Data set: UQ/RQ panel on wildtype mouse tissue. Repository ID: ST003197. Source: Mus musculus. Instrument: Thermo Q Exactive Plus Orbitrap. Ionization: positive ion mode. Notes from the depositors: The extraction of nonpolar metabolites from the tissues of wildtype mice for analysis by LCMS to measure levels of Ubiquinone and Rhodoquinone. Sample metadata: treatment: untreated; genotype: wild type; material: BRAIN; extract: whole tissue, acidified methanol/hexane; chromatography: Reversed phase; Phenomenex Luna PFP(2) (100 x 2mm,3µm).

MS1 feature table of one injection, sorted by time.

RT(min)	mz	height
0.87	878.573	2.5e4
0.87	785.589	1.0e5
0.87	813.685	9.0e4
0.87	721.561	5.6e4
0.87	821.591	4.9e4
0.87	707.538	4.2e4
0.87	861.524	3.9e4
0.88	906.621	5.5e4
0.88	811.663	3.2e4
0.88	831.538	7.1e4
0.88	819.572	2.9e4
0.88	845.529	2.5e4
0.89	738.548	4.5e4
0.89	928.765	4.0e4
0.89	601.334	3.0e4
0.89	797.582	1.1e5
0.89	820.595	9.2e4
0.89	688.560	3.0e4
0.89	822.484	3.3e4
0.89	883.526	3.1e4
0.90	839.539	5.1e4
0.90	857.515	3.0e4
0.90	654.549	2.7e4
0.90	835.509	5.4e4
0.91	830.531	9.2e4
0.91	817.541	3.0e4
0.91	908.519	2.8e4
0.91	821.612	4.5e4
0.91	765.531	3.6e4
0.91	814.675	4.9e4
0.91	820.584	8.9e4
0.91	708.491	8.7e4
0.91	776.263	8.0e4
0.91	831.562	5.9e4
0.92	773.605	5.7e4
0.92	882.515	4.7e4
0.92	804.032	2.7e4
0.92	821.592	4.6e4
0.93	765.519	3.6e4
0.93	830.554	1.0e5
0.93	874.477	3.4e4
0.93	835.537	5.5e4
0.93	769.268	3.0e4
0.94	787.599	6.8e4
0.94	910.563	4.2e4
0.94	844.513	3.9e4
0.94	869.479	3.5e4
0.95	700.521	3.6e4
0.95	850.492	3.0e4
0.95	801.687	3.1e4
0.95	785.590	1.1e5
0.95	776.856	6.9e4
0.95	866.452	4.6e4
0.95	811.526	3.1e4
0.96	876.499	4.7e4
0.96	789.624	9.0e4
0.96	811.652	2.7e4
0.96	716.551	5.5e4
0.96	862.532	3.0e4
0.96	792.042	2.9e4
0.97	831.556	5.9e4
0.97	928.771	4.4e4
0.98	830.572	8.2e4
0.98	890.461	2.7e4
0.98	910.550	4.0e4
0.98	908.519	2.5e4
0.99	880.502	5.9e4
0.99	876.492	4.5e4
0.99	822.480	2.8e4
0.99	888.571	1.1e5
0.99	792.858	3.2e4
1.00	818.588	4.9e4
1.00	688.521	3.6e4
1.00	844.526	3.3e4
1.00	738.544	4.5e4
1.00	811.661	3.9e4
1.01	776.793	5.5e4
1.01	882.517	4.7e4
1.01	636.546	1.0e5
1.01	861.523	4.0e4
1.01	882.527	4.4e4
1.01	644.496	3.9e4
1.01	867.463	2.7e4
1.02	889.577	5.1e4
1.02	821.613	4.6e4
1.02	928.760	4.0e4
1.02	817.539	2.5e4
1.02	819.575	2.7e4
1.02	742.556	4.7e4
1.02	830.555	9.0e4
1.03	822.473	2.6e4
1.03	882.509	4.8e4
1.03	846.471	3.6e4
1.04	857.524	3.7e4
1.04	666.433	2.8e4
1.04	866.450	4.9e4
1.04	882.521	4.6e4
1.04	844.512	2.7e4
1.05	822.484	2.7e4
1.05	929.775	2.6e4
